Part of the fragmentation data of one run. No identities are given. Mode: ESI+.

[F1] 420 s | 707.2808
173.1459:57 267.1615:45 276.1921:50 297.2943:45 313.2021:68 318.2397:56 337.1075:187 351.1101:48 354.3549:45 365.1360:999 366.1396:289 367.1435:85 368.1440:55 379.0530:48 392.3120:112 393.3133:51 427.0330:57 430.1571:51 439.3100:54 466.9860:59 568.1940:83 659.7823:48

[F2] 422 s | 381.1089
90.0615:418 111.1177:469 145.0416:550 172.0934:999 183.1010:683 194.1561:693 198.0064:540 266.8557:408 267.0539:550 267.1652:449 293.1780:428 295.1832:428 297.1540:836 321.3082:438 324.1692:418 325.1830:449 341.0870:540 351.2706:591 370.2639:449 379.1927:418 379.3747:489 381.1136:469

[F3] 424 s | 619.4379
230.0728:78 236.1713:76 249.1501:90 283.0373:74 290.8539:88 302.9637:88 305.1408:78 320.7736:82 337.1109:180 338.0974:104 343.1903:106 365.1371:82 374.2992:78 375.3192:72 383.1622:106 503.0195:78 517.2361:88 553.2327:74 584.8062:127 598.5551:92 605.3452:86 619.4373:999

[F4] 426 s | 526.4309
131.0738:373 133.0854:834 164.0747:310 213.2217:404 214.1663:430 221.1590:417 240.0706:316 282.0880:341 327.2054:771 337.1057:999 338.0995:449 359.2407:392 361.1425:322 366.1394:348 368.9753:436 412.1886:335 432.0600:316 477.1544:322 509.3970:803 510.3965:563 520.5555:443 526.4312:936

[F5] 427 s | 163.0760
96.0659:167 105.0328:502 112.9062:23 112.9822:214 115.9988:149 143.9994:172 163.0734:999

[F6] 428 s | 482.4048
89.0604:363 119.0920:342 123.1199:454 133.0874:342 177.1189:482 199.1241:405 225.0492:391 233.0741:356 249.1752:510 273.1737:370 276.0896:363 291.2066:321 315.2885:335 335.1060:370 335.7723:573 338.1065:440 378.2019:356 414.3470:405 425.3584:335 438.9434:468 443.1689:328 465.3817:999

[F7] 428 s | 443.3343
101.0694:79 108.0870:124 168.0356:93 181.0886:74 212.0891:93 217.1004:115 233.0740:100 245.1523:79 246.8612:93 255.0658:79 295.1862:97 298.1278:88 303.1863:100 320.1079:93 333.9568:108 339.1396:100 343.2675:102 349.0268:88 368.2844:84 382.8286:82 385.0887:86 443.3346:999

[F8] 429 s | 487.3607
86.0984:114 172.0975:160 186.1128:99 198.0145:75 220.9372:106 230.1240:95 251.1310:77 254.0992:83 265.1530:128 281.1371:87 337.0997:106 377.1238:89 379.1884:114 385.2169:85 403.1765:85 407.1584:89 432.6677:120 465.2903:79 484.2334:87 485.3083:102 485.3781:102 487.3584:999

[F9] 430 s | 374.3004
145.1084:102 172.0931:123 188.0762:99 218.0417:212 247.2299:131 261.1082:141 287.0887:102 294.1145:173 310.2498:71 313.1984:97 316.1998:112 324.2152:89 327.1466:107 333.1396:92 345.3112:42 348.1544:86 349.2199:55 353.1469:131 355.1599:120 355.1973:99 355.9846:68 374.3004:999

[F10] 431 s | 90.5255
79.0166:333 79.0786:70 88.0232:999

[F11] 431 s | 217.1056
87.0437:478 93.0654:478 97.9990:504 101.0555:287 117.0032:539 125.9867:156 139.0750:313 158.0805:174 159.0912:391 160.0581:278 172.0985:374 173.0911:434 183.1144:382 184.1139:408 190.0365:391 197.0144:287 198.0427:348 198.0986:469 199.1326:460 201.0872:539 207.0600:304 217.1067:999

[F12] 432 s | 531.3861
116.9580:123 158.9282:151 169.0113:117 191.1261:120 255.1009:159 267.1562:120 268.1758:176 284.1020:142 293.0349:123 302.2133:112 314.1318:167 326.2162:140 337.1031:265 356.1051:112 365.1246:145 398.1068:142 419.2016:159 470.2658:120 476.7726:232 478.3802:167 529.3223:128 531.3880:999

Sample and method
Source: Homo sapiens
Instrument: maXis (Bruker Daltonics maXis series)
Preparation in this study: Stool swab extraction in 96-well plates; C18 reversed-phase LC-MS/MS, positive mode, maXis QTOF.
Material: human stool
Project: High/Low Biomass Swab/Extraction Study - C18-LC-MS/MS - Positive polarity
